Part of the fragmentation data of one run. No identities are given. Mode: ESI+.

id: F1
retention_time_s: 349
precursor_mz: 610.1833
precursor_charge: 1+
#m/e;RA
355.0694;100.0
285.0089;28.3
221.0840;27.2
299.0612;22.5
239.0945;15.6
149.0446;15.5
281.0505;12.5
415.0354;9.9
400.9841;8.9
418.9939;8.5
167.0550;5.8
344.9759;5.1
225.0426;3.2

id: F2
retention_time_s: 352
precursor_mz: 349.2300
#m/e;RA
331.2018;100.0
292.2977;41.5
332.2070;33.9
289.1656;30.8
313.3790;25.8
303.2024;22.8
261.2506;14.2
305.1334;13.0
247.1118;11.4
233.1791;11.0
179.1302;10.4
149.0341;9.9
307.2271;8.7
291.1324;8.2
319.2820;7.4
318.2975;7.2
274.2165;6.9
275.2363;6.6
236.1686;6.4
314.2959;6.4
249.2875;5.8
253.2029;5.6
195.1328;5.6
285.2230;5.5
237.1489;4.9
221.1006;4.8
228.9922;4.8
271.2652;4.5
277.2065;4.4
235.2693;4.1
284.1211;4.0
219.1065;4.0
205.2436;4.0
301.1658;3.8
293.1906;3.8
231.2245;3.7

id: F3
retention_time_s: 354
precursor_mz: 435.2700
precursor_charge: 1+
#m/e;RA
417.3128;100.0
116.0596;45.0
418.3342;38.1
334.2051;36.4
375.1204;34.1
390.3294;26.3
399.2319;21.2
376.2111;20.3
377.3435;16.5
372.3702;14.3
351.3135;11.2
400.2221;10.8
361.2301;10.4
336.2039;10.3
322.9953;10.1
347.2892;9.6
269.1273;9.1
315.1998;9.0
389.4129;8.9
337.2477;8.0
403.3209;7.8
341.4018;7.8
277.0750;7.1
324.9424;7.1
283.1749;7.0
329.1512;6.9
330.3056;6.6
381.3745;6.3
382.2369;6.2
320.2668;6.2
362.2489;6.2
359.2440;6.1
253.2050;5.3
293.2580;5.1
191.0861;4.9
349.0551;4.9

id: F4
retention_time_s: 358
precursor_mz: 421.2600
#m/e;RA
376.2771;100.0
334.2113;72.9
403.3242;71.0
88.0966;56.2
102.0915;23.4
404.3038;14.5
361.1919;14.1
358.2097;13.5
385.2762;12.1
389.2558;8.9
320.3272;8.8
377.2410;8.7
154.9748;7.9
347.1984;7.6
319.6584;7.5
339.1958;7.1
277.1290;6.8
364.2368;6.4
292.3066;6.1
321.1423;5.9
267.1288;5.6
335.0599;5.2
345.3053;5.1
249.2370;4.8
301.1045;4.5
363.2166;4.3
237.1276;4.3
303.1479;3.8
263.1093;3.8
359.0842;3.6
164.9248;3.6
375.2501;3.4
314.0921;3.4
341.0363;3.4
362.1747;3.3
215.1176;3.1

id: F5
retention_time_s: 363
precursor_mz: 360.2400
#m/e;RA
343.1712;100.0
342.1847;59.3
325.2232;56.4
225.1528;15.5
207.0842;10.8
157.1422;9.6
360.2379;9.4
300.9407;8.7
315.2939;8.5
113.0368;8.2
123.1439;8.2
195.1380;6.7
300.0613;6.2
271.8885;5.5
312.8371;5.4
179.1022;5.4
183.1166;5.1
169.0700;5.0
324.2514;4.9
292.2335;4.9
167.1959;4.6
269.0810;4.5
97.0779;4.5
139.1168;4.4
211.1279;4.1
243.0406;4.1
297.1404;4.1
302.2200;3.9
109.0948;3.7
161.1034;3.6
276.2560;3.4
285.2877;3.4
299.1425;3.4
149.1471;3.3
143.1604;3.2
227.1068;3.1

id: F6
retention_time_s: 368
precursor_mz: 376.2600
#m/e;RA
359.1928;100.0
358.2601;57.4
341.1329;36.2
293.2245;28.1
302.1933;13.5
157.1646;11.6
113.0261;11.3
99.0737;10.1
313.2159;8.7
316.2690;8.6
331.2471;8.3
123.1455;8.0
299.2199;7.3
97.0753;6.3
121.1228;5.3
301.1692;5.2
318.2310;4.9
317.1238;4.0
320.3070;3.9
169.1587;3.8
125.0098;3.6
111.0849;3.6
127.1710;3.4
227.2384;3.2
291.1817;3.2
183.2038;3.1
139.1621;2.7
241.1417;2.6
319.0605;2.6
171.0812;2.6
109.0491;2.5
292.1837;2.2
155.1426;2.1
355.4293;2.1
325.2418;2.1
141.1179;2.0

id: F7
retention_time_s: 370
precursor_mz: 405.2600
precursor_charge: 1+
#m/e;RA
387.2274;100.0
388.3870;61.3
345.1814;34.2
347.2173;15.0
370.2834;12.1
211.1825;10.5
346.0646;10.3
349.1825;9.8
271.1640;9.5
369.4187;9.2
303.1898;8.6
289.1860;8.2
285.1052;8.0
183.1972;7.2
316.9193;7.2
359.2707;7.2
342.1638;7.0
358.2275;6.9
213.1303;6.3
287.3398;6.1
375.1641;5.8
330.2663;5.8
247.1725;5.6
329.2692;5.6
173.0362;5.5
360.1850;5.5
267.2167;5.3
323.2815;5.2
197.1897;5.1
331.2982;5.0
293.2487;5.0
315.2170;4.7
257.1914;4.7
361.3256;4.5
343.3323;4.4
321.2826;4.3

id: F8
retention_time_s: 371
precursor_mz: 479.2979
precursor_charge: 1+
#m/e;RA
461.3539;100.0
160.1306;69.0
142.0482;30.8
392.2693;28.2
320.2912;15.5
334.2957;14.1
391.3621;10.4
462.2485;8.6
421.3228;8.3
403.2471;6.1
419.2126;5.6
301.0995;5.2
470.8021;3.5
375.1457;3.3
460.2261;2.9
349.1702;2.7
435.2790;2.6
420.2163;2.5
385.3707;2.4
447.3093;2.3
321.1401;2.2
443.3347;2.2
271.0699;2.1
392.9646;2.1

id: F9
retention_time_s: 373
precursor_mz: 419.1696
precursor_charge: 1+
#m/e;RA
100.1119;100.0
374.2426;26.5
320.1965;13.7
140.1431;2.9

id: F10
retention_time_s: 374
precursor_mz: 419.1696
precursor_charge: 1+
#m/e;RA
374.3470;100.0
320.2316;73.4
401.2426;58.8
100.0858;24.4
359.1966;16.8
402.3327;16.6
384.2647;10.8
275.2157;9.9
373.4600;9.0
383.2700;7.4
363.1534;7.3
321.1949;6.4
375.1399;5.1
387.3725;5.0
371.4027;4.9
271.1331;4.8
319.2671;4.8
358.2489;4.4
229.1224;4.3
342.3030;4.2
293.3287;3.9
283.1290;3.8
127.1187;3.8
361.1461;3.8
197.1528;3.4
391.2591;3.2
331.2451;3.2
291.1449;2.9
169.0466;2.8
317.2749;2.7
355.2925;2.7
302.3387;2.7
344.1064;2.3
279.1888;2.3
255.3047;2.3
332.2636;2.3

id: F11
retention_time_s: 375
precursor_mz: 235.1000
#m/e;RA
217.0854;100.0
119.0489;99.7
217.1225;17.7
189.0905;12.1
193.0199;9.3
149.0591;7.3
217.1582;6.6
193.1217;4.9
175.1114;4.7
177.1267;4.7
189.1279;4.6
161.0593;4.5
113.0595;3.6
137.0593;3.6
161.0956;3.4
189.0543;3.3
193.1578;3.3
161.1321;3.3
189.1631;3.2
178.1586;3.2
135.0797;3.2
99.0438;2.9
128.9531;2.9
193.0856;2.8
121.0645;2.4
179.1056;2.2
137.0956;2.2
177.0910;2.1
189.1158;2.0

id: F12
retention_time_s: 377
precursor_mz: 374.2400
#m/e;RA
357.1852;100.0
291.1936;98.4
356.1130;94.1
339.2089;28.7
311.2448;23.9
300.2415;21.8
314.2238;18.7
318.0392;12.9
329.0861;12.5
169.1630;11.9
297.2051;11.7
233.1476;11.1
257.2973;10.7
255.1098;9.5
316.0972;8.9
241.2145;8.8
88.1068;8.7
299.0868;8.5
332.2078;8.0
313.3086;7.9
99.1091;7.7
253.0574;7.5
285.1727;7.5
127.1052;6.8
271.2703;6.6
321.2944;6.6
167.0996;6.5
199.1585;6.4
254.1442;6.2
292.3077;5.9
123.0570;5.9
97.1360;5.8
274.2128;5.8
293.2899;5.7
113.1443;5.3
100.0600;5.2

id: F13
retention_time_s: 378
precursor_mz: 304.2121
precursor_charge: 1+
#m/e;RA
287.2173;100.0
286.2254;83.4
211.1902;72.4
113.0556;33.9
251.2540;28.4
169.0371;24.6
127.0520;15.3
276.2922;12.9
219.1543;12.2
215.1376;11.4
185.2275;10.5
212.1496;9.9
249.0982;9.2
175.8388;7.8
245.2002;7.3
182.1639;7.1
260.1227;7.0
244.0225;6.8
155.1693;6.5
228.2877;6.2
255.2541;6.0
227.1277;5.4
171.1451;4.8
187.9553;4.8
242.1993;4.3
97.1052;3.8
277.2921;3.7
226.1371;3.4
221.1598;3.4
272.3043;3.2
173.1927;3.1
99.0826;3.0
81.1156;2.8
139.1688;2.7
181.1218;2.7

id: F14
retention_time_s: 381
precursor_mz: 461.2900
#m/e;RA
443.1927;100.0
401.1722;49.7
444.2214;42.2
387.3025;30.1
345.1771;27.8
329.1949;26.8
429.2957;24.8
334.2664;23.8
403.2859;22.6
419.1952;22.4
374.3363;19.8
255.1960;17.5
417.3344;17.1
362.2875;16.7
405.2735;15.4
426.3560;15.2
373.3449;13.9
271.1117;13.8
269.1909;13.0
123.0056;12.9
113.0988;12.7
359.0982;12.5
425.3153;11.8
399.2231;11.7
239.1706;11.6
273.2505;11.6
347.3959;10.9
193.1788;10.3
197.1201;10.2
343.1174;10.0
213.1319;9.5
341.2891;9.4
320.2428;9.3
249.1445;8.7
371.3169;8.2
313.2385;8.1

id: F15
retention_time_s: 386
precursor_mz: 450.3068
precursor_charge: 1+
#m/e;RA
392.4083;100.0
433.2633;23.4
432.2658;22.4
391.3191;13.9
292.2961;5.2
415.3021;3.9
405.1994;3.7
390.2794;3.4
387.2817;3.3
363.3509;3.1
399.2348;2.9
373.3699;2.5
408.2281;2.2
393.8129;2.2
417.8864;2.1
389.4016;2.0
115.1286;2.0
406.2448;2.0

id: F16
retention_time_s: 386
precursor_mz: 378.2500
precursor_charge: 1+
#m/e;RA
360.2272;100.0
292.2014;40.9
332.2325;7.7
277.1534;4.4
262.1182;3.5
318.1814;3.0
286.1550;2.6

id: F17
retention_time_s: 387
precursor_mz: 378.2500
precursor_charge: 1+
#m/e;RA
292.1638;100.0
360.2177;82.1
361.2753;9.7
98.9943;4.6
304.2114;4.5
262.1504;4.2
293.0116;4.2
318.2256;3.6
111.1354;3.3
113.0415;3.3
101.1031;2.8
97.1030;2.5
141.0456;2.0
322.1636;2.0

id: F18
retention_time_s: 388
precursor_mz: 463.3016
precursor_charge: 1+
#m/e;RA
446.1825;100.0
445.3230;58.6
305.1489;40.7
403.1662;25.9
369.1943;24.3
327.1416;23.6
405.3542;22.0
387.2339;16.1
376.3791;12.0
389.2978;8.6
447.0743;7.4
419.2433;7.0
343.2581;6.7
418.4263;6.6
404.2857;6.5
427.2834;6.1
348.2667;5.9
215.0665;5.7
375.2827;5.6
362.2868;5.1
181.0627;5.1
271.2034;5.1
364.3610;4.8
255.0911;4.7
157.1715;3.9
273.3096;3.7
269.2636;3.6
328.0146;3.6
116.0931;3.5
371.4576;3.5
431.3377;3.5
453.8676;3.4
381.1448;3.3
353.3353;2.9
229.1437;2.7
428.2917;2.7

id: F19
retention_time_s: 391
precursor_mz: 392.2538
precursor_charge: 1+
#m/e;RA
308.2156;100.0
374.2623;51.8
290.2049;42.4
307.2122;35.0
292.2015;24.3
289.2014;14.8
350.2073;3.2
113.0598;2.5

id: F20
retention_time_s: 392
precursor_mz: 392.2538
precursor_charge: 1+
#m/e;RA
292.1965;100.0
374.2678;22.3
373.3031;11.8
290.1811;6.4
289.1987;6.0
307.1757;3.3
308.1998;2.8
375.1981;2.0

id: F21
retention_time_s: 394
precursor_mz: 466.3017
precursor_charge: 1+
#m/e;RA
448.2456;100.0
449.3113;70.0
419.3192;49.2
408.3313;44.5
406.2501;11.0
393.3312;9.9
392.3430;6.8
403.2820;6.8
407.3465;6.1
379.3227;6.1
381.0928;5.5
420.1309;5.4
365.2858;5.3
364.3047;4.7
353.3825;4.3
378.4513;4.1
409.3797;4.1
431.3022;3.9
390.3558;3.4
113.1224;3.4
308.2224;2.8
157.1606;2.7
367.4256;2.7
156.1979;2.6
391.3950;2.6
111.1495;2.6
292.3147;2.6
385.0527;2.6
376.2832;2.5
417.3518;2.4
338.0179;2.4
295.2719;2.4
294.2622;2.3
382.3404;2.3
457.9749;2.2
373.2241;2.2

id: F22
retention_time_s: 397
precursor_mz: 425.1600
#m/e;RA
408.2864;100.0
407.3629;10.3
390.2782;5.6
365.2295;4.1
409.1671;3.2
379.3367;2.7

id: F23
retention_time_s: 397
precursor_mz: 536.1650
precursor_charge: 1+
#m/e;RA
299.0614;100.0
281.0508;54.6
149.0447;50.8
415.0361;39.9
344.9762;24.0
167.0552;18.1
359.0281;15.5
221.0843;10.0
223.0633;9.1
341.0173;8.3
239.0948;5.9
225.0426;4.1
326.9651;2.9
355.0704;2.3

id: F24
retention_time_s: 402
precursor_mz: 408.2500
#m/e;RA
408.2483;100.0
361.2353;57.7
292.2013;55.1
260.1513;41.9
332.2325;19.2
360.2271;10.1
291.1933;9.9
372.2271;4.8
336.1915;2.4
288.1704;2.4
318.1807;2.1
306.1811;1.6
286.1537;1.5
159.0676;1.4
390.2344;1.3
277.1562;1.3
276.1683;1.2

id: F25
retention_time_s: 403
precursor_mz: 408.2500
#m/e;RA
292.2427;100.0
332.2412;25.1
360.2363;11.0
361.2635;5.2
391.2479;3.7
390.2749;3.6

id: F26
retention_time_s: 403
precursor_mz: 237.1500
#m/e;RA
219.1375;100.0
195.0357;93.7
116.9678;63.6
149.0594;48.1
237.1480;24.8
115.0752;9.2
134.9783;9.1
163.1478;3.1
219.1770;3.0
152.9888;2.4
121.0281;2.2

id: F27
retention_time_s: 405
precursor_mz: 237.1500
#m/e;RA
219.1277;100.0
195.0107;38.4
115.0419;21.4
177.0109;2.6
179.1358;2.5

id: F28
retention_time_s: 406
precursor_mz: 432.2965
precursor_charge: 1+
#m/e;RA
415.2905;100.0
387.2273;40.3
414.2483;24.7
397.3117;11.1
372.2754;8.2
322.9218;8.0
302.1963;7.4
381.3225;7.0
321.1364;5.6
388.1415;4.5
113.1187;4.5
374.2447;4.4
396.6591;4.4
369.3921;4.4
157.1373;4.2
344.1528;3.9
347.1549;3.8
169.1929;3.8
376.0570;2.8
227.1251;2.5
389.0656;2.5
167.1521;2.5
100.1220;2.5
313.3048;2.4
295.2625;2.4
330.1798;2.4
281.2381;2.4
371.3277;2.4
277.3175;2.4
271.0493;2.4
127.1483;2.2
343.1072;2.2
373.0927;2.2
137.1030;2.1
153.1298;2.1
386.2995;2.1

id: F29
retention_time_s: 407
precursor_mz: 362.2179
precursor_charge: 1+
#m/e;RA
344.2422;100.0
345.1893;73.0
98.9793;13.1
123.1072;11.9
97.0368;11.5
302.1131;10.1
327.2560;8.8
115.0837;7.5
101.0528;7.4
169.1431;6.5
113.0897;6.2
362.2159;5.7
317.2772;5.6
303.1910;5.5
318.1687;5.0
211.1003;4.7
304.2113;4.6
181.0738;4.3
215.1207;4.0
261.1978;3.9
320.1513;3.3
232.2008;3.1
278.2293;3.0
298.2155;2.8
111.0835;2.8
299.3369;2.6
95.0565;2.3
347.1833;2.2
326.3087;2.1

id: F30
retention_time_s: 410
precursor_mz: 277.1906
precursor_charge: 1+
#m/e;RA
259.1613;100.0
205.1667;32.5
221.0188;31.2
203.0818;24.0
219.1854;14.2
231.0847;14.0
217.2538;12.7
260.0585;11.8
149.1400;11.5
249.2843;10.4
241.1760;7.1
233.2291;6.2
123.0329;4.5
194.1958;4.4
146.1931;4.2
155.0659;3.5
163.1605;3.3
137.1042;3.3
201.1118;3.2
235.1141;3.1
189.0571;3.1
157.0842;2.7
153.1729;2.6
191.2335;2.4
179.1490;2.4
177.1783;2.2
135.1607;2.2
245.2289;2.1
193.2344;2.1

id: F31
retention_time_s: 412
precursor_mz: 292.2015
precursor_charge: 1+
#m/e;RA
274.2172;100.0
209.2195;46.9
275.2143;37.9
232.1302;14.6
218.2083;11.8
233.1674;10.9
123.1624;10.4
236.0974;8.1
111.1335;8.1
192.1904;6.9
131.1506;6.0
257.1916;5.9
220.2725;4.7
264.2329;4.4
230.2615;4.3
215.1808;4.0
167.1312;3.6
234.2669;3.6
219.1239;3.5
113.0882;3.5
216.1209;3.5
160.1723;3.4
166.1602;3.0
103.9994;2.9
202.1214;2.7
259.2596;2.7
168.2110;2.4
193.1820;2.2
138.0410;2.2
276.1284;2.1
193.8989;2.1
238.2941;2.1
165.0948;2.1
201.1792;2.0
239.1790;2.0

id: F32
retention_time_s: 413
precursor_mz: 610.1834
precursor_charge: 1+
#m/e;RA
285.0089;100.0
355.0692;95.4
221.0839;50.5
299.0610;46.9
149.0445;43.3
239.0945;31.7
281.0505;26.2
400.9839;18.2
418.9938;16.8
344.9760;14.7
167.0549;14.4
415.0356;8.4
225.0423;6.8
268.9781;4.8
266.9984;3.4
359.0281;3.4
339.0379;2.4
326.9643;2.4
91.0572;2.3

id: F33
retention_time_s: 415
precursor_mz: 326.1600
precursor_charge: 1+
#m/e;RA
308.1720;100.0
243.1441;51.6
309.2225;42.8
266.0828;17.2
251.2650;14.9
219.1481;13.4
280.2355;12.0
268.2636;10.9
281.2298;10.6
267.0740;10.5
138.0971;10.0
311.2662;7.2
252.1416;7.0
123.0674;6.2
95.1082;5.6
291.1843;5.6
253.2269;5.4
180.1553;5.3
284.2429;5.2
195.1891;5.0
182.8374;4.2
254.0562;4.1
249.1054;3.9
248.2452;3.7
225.1163;3.6
162.0896;3.4
211.0024;3.4
265.1935;3.3
220.1240;3.2
166.1678;3.2
283.1056;3.0
243.8875;2.9
237.1706;2.5
178.0763;2.5
153.1933;2.5
238.2398;2.5

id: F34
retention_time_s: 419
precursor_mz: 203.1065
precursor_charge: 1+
#m/e;RA
143.1508;100.0
185.1228;75.6
161.1015;26.6
162.0911;24.3
186.0675;7.9
145.1314;6.9
133.1776;6.4
162.8589;5.4
74.0643;4.7
129.1155;3.8
57.0289;3.4
95.0546;3.1
111.0671;2.9
119.0716;2.9
157.0961;2.5
171.1073;2.3

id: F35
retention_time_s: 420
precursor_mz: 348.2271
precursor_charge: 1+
#m/e;RA
330.2578;100.0
331.2273;76.7
264.1797;73.9
288.1419;25.6
313.1971;20.4
265.2440;15.3
302.1665;14.1
306.3741;14.0
320.2439;13.4
99.0677;9.3
307.2219;9.2
136.1027;8.6
293.2038;8.6
276.2537;8.2
113.0779;7.2
275.1263;7.0
251.2722;6.1
289.2980;6.1
292.2961;5.6
274.2094;5.4
312.3085;5.1
149.0739;5.0
97.1238;5.0
219.2591;5.0
304.0030;4.6
245.1606;4.6
246.1254;4.4
157.1550;4.4
178.1721;4.3
263.1308;4.3
208.1311;4.3
230.2140;4.3
139.0553;4.2
154.0743;4.2
166.1240;4.0
152.0478;3.9

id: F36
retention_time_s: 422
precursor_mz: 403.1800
#m/e;RA
385.2180;100.0
386.1834;20.8
267.1620;12.7
283.2008;11.2
343.2300;10.7
329.2659;10.1
265.0898;7.9
367.1528;7.4
357.2963;7.3
266.0630;7.0
271.1671;6.4
384.3681;6.4
345.4029;6.3
368.2710;5.9
347.3475;4.8
255.2101;4.1
197.1616;4.1
269.2244;3.6
326.2338;3.5
195.1210;3.3
121.1452;2.4
268.1028;2.3
224.0378;2.1
369.3927;2.0
139.0708;2.0
346.2105;2.0

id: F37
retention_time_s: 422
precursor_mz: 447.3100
#m/e;RA
181.0232;100.0
289.1040;79.3
400.1953;11.7
290.0922;10.2
402.2372;10.1
171.1483;8.2
100.1115;6.4
361.0261;5.1
255.1188;4.0
149.0444;3.6
133.0827;3.5
220.0858;3.5
183.0971;3.4
100.9772;3.4
101.8485;3.3
244.8311;3.2
144.8704;3.2
100.9677;2.8

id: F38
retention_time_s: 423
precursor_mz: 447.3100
#m/e;RA
289.0398;100.0
431.1123;98.0
429.2065;33.4
430.3096;29.3
389.2708;24.7
181.0374;15.8
387.0106;13.8
360.2736;12.2
402.3194;11.1
311.2259;9.3
171.1516;8.1
348.2002;7.0
401.3972;6.3
307.1142;6.2
327.1936;5.7
411.2014;5.4
388.1596;5.4
255.1658;5.3
365.2102;4.4
290.1083;4.1
359.1794;4.0
169.1892;3.9
343.2118;3.8
373.2162;3.7
239.1984;3.7
245.1546;3.6
363.2799;3.6
376.3735;3.6
345.1381;3.5
384.1238;3.5
400.2987;3.5
141.0318;3.4
237.1186;3.4
372.0830;3.3
438.7307;3.3
211.0302;3.1

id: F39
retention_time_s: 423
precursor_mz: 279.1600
#m/e;RA
260.1640;100.0
261.1671;64.8
149.0595;10.9
201.0460;7.2
242.1542;5.9
219.0576;5.3

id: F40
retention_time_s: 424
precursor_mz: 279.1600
#m/e;RA
205.0691;100.0
261.2168;93.6
149.0689;25.9
260.2795;17.9
221.1870;8.4
219.1152;8.3
233.1738;7.4
223.2099;6.1
262.0217;6.0
237.0826;4.6
181.1872;3.8
217.1953;3.7
109.1189;3.6
251.1950;3.6
203.2441;3.5
141.1365;3.3
222.2468;3.1
123.0297;2.9
195.1410;2.8
167.1820;2.8
247.2207;2.6
151.1493;2.5
183.2227;2.5
191.1222;2.5
137.1418;2.4
209.2022;2.3
177.1508;2.3
165.1395;2.2
179.2244;2.1

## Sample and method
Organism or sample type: Homo sapiens
Instrument: LTQ Orbitrap Velos
Study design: Primary human airway epithelial cells were infected with icMERS-CoV or mock-infected and collected over a time course (0 to 48 h) for lipidomics. The design allows comparison of infected versus mock cells at matched time points.
Material: primary human airway epithelial cells
Extract: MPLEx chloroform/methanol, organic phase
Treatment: mock infection
Method: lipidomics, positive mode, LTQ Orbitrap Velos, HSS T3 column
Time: 36 h
Project: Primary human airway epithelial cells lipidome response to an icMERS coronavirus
